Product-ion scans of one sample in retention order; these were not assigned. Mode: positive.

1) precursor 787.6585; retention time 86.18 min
- [184.0139, 100]
- [769.6936, 17]
- [184.9183, 7]
- [744.4170, 4]
- [729.6064, 4]
- [647.6753, 4]
- [646.6074, 3]
- [745.5737, 3]
- [727.5620, 2]
- [770.7213, 2]

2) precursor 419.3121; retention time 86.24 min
- [275.1240, 100]
- [127.0848, 59]
- [293.1520, 20]
- [401.2463, 16]
- [419.3075, 12]
- [149.0242, 10]
- [359.2769, 9]
- [402.2423, 8]
- [376.8766, 7]
- [261.1310, 7]
- [363.2003, 6]
- [360.9077, 5]
- [289.1700, 5]
- [362.2321, 5]
- [265.2404, 3]
- [287.1386, 3]
- [335.2810, 3]
- [225.1258, 2]
- [345.3801, 2]
- [347.4199, 2]
- [100.1077, 2]
- [151.0915, 2]
- [276.9414, 2]
- [305.1467, 2]

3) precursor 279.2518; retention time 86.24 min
- [164.1424, 100]
- [279.2551, 86]
- [124.1115, 86]
- [236.2107, 76]
- [207.1843, 57]
- [222.1952, 57]
- [138.1270, 38]
- [150.1269, 37]
- [139.1223, 28]
- [153.1378, 23]
- [262.2267, 20]
- [179.1531, 16]
- [165.1375, 10]
- [98.0960, 9]
- [149.0225, 8]
- [110.0960, 8]
- [167.1533, 7]
- [178.1582, 7]
- [141.1377, 7]
- [196.1799, 6]
- [221.2002, 6]
- [113.1068, 6]
- [190.1581, 5]
- [193.1688, 5]
- [219.1837, 4]
- [125.1069, 4]
- [127.1220, 4]
- [205.1679, 2]

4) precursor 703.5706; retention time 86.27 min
- [184.0346, 100]
- [685.6556, 25]
- [364.1712, 13]
- [703.5787, 10]
- [365.2646, 6]
- [686.4582, 4]
- [643.2972, 3]
- [615.5813, 2]
- [605.6665, 2]

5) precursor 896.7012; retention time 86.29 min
- [879.7821, 100]
- [551.5089, 86]
- [837.6758, 53]
- [599.5685, 45]
- [623.5406, 39]
- [575.5130, 37]
- [184.0150, 37]
- [811.6587, 27]
- [878.9998, 16]
- [836.8870, 14]
- [597.5834, 13]
- [577.6144, 12]
- [601.5721, 11]
- [838.7891, 10]
- [713.6888, 9]
- [861.8079, 9]
- [311.3035, 7]
- [711.7977, 5]
- [608.5462, 5]
- [549.4761, 4]
- [603.7516, 4]
- [293.1705, 4]
- [624.6039, 3]
- [712.7817, 3]
- [651.6334, 3]
- [812.6003, 3]
- [756.6436, 3]
- [573.6122, 3]

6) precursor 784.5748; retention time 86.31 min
- [725.4614, 100]
- [184.0363, 77]
- [726.6243, 24]
- [766.7975, 18]
- [601.5973, 16]
- [767.6141, 6]
- [741.6024, 5]
- [643.6262, 4]
- [765.8458, 4]
- [749.7822, 4]
- [186.0682, 3]
- [483.6584, 3]
- [185.0633, 3]
- [700.5249, 3]
- [281.2618, 2]
- [638.7336, 2]
- [724.0675, 2]
- [482.8617, 2]
- [541.3224, 2]
- [602.9630, 2]
- [511.4497, 2]

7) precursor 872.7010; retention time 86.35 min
- [183.9932, 100]
- [855.7709, 45]
- [599.4969, 31]
- [575.5585, 28]
- [551.4677, 14]
- [855.0194, 10]
- [577.5012, 6]
- [573.5819, 6]
- [837.8931, 4]
- [601.6301, 4]
- [687.5834, 3]
- [608.5741, 3]
- [504.3794, 2]
- [813.6576, 2]
- [627.6484, 2]

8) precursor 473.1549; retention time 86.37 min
- [195.0348, 100]
- [116.9674, 38]
- [361.1545, 19]
- [237.0812, 9]
- [417.2169, 8]
- [305.0925, 7]
- [103.0751, 6]
- [267.1179, 4]
- [134.9782, 4]
- [263.0465, 3]
- [209.0783, 2]
- [123.0411, 2]
- [167.1530, 2]
- [255.1130, 2]

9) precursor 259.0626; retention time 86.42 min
- [241.1721, 100]
- [217.0060, 67]
- [242.1768, 55]
- [199.1811, 35]
- [215.1866, 22]
- [216.1158, 22]
- [202.1896, 18]
- [156.9713, 15]
- [200.2071, 11]
- [231.1170, 11]
- [188.8646, 9]
- [135.0441, 9]
- [201.0650, 9]
- [198.0149, 7]
- [213.1609, 6]
- [211.1805, 5]
- [173.1022, 4]
- [144.0635, 4]
- [145.0251, 4]
- [167.1621, 4]
- [196.9271, 4]
- [152.1909, 3]
- [153.1845, 3]
- [117.0256, 3]
- [175.1974, 3]
- [179.1875, 3]
- [131.0928, 2]
- [141.9547, 2]

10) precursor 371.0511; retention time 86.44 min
- [328.9579, 100]
- [353.1024, 59]
- [355.0899, 54]
- [259.0384, 37]
- [194.9439, 26]
- [129.0798, 16]
- [311.0558, 15]
- [241.1775, 15]
- [295.0282, 12]
- [354.0462, 8]
- [352.0612, 8]
- [147.0571, 8]
- [313.1699, 7]
- [310.1991, 5]
- [177.1079, 5]
- [335.2497, 5]
- [253.0627, 4]
- [268.9319, 4]
- [314.2895, 4]
- [223.0729, 4]
- [260.1228, 4]
- [336.2635, 4]
- [281.1001, 4]
- [106.0898, 4]
- [315.1953, 4]
- [203.0915, 4]
- [162.0397, 4]
- [123.0533, 4]

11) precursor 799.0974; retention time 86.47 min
- [739.4707, 100]
- [755.5671, 94]
- [781.6924, 90]
- [183.9917, 83]
- [740.4257, 66]
- [657.5255, 60]
- [780.6575, 57]
- [756.5652, 45]
- [658.7201, 35]
- [741.5674, 33]
- [675.6436, 27]
- [655.3179, 23]
- [525.3280, 18]
- [547.4072, 16]
- [569.3746, 14]
- [789.9507, 13]
- [737.7933, 13]
- [604.9035, 13]
- [599.6455, 13]
- [770.7675, 12]
- [543.3161, 12]
- [667.9579, 12]
- [656.7296, 12]
- [765.6311, 11]
- [643.5002, 11]
- [571.4064, 11]
- [609.4099, 11]
- [593.6467, 11]

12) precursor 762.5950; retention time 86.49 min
- [183.9850, 100]
- [663.5033, 41]
- [719.5172, 10]
- [621.6183, 10]
- [185.0329, 9]
- [744.7079, 7]
- [745.6212, 6]
- [607.4803, 3]
- [720.5195, 3]
- [186.0872, 3]
- [702.5715, 2]
- [622.5518, 2]

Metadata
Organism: Mus musculus
Preparation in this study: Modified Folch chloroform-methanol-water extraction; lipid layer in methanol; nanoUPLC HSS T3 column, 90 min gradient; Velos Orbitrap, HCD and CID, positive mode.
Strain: C57BL/6J
Material: lung
Method: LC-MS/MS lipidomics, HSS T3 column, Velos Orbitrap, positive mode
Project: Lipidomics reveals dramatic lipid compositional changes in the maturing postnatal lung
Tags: lipidomics, metabolomics, lung, development, proteomics
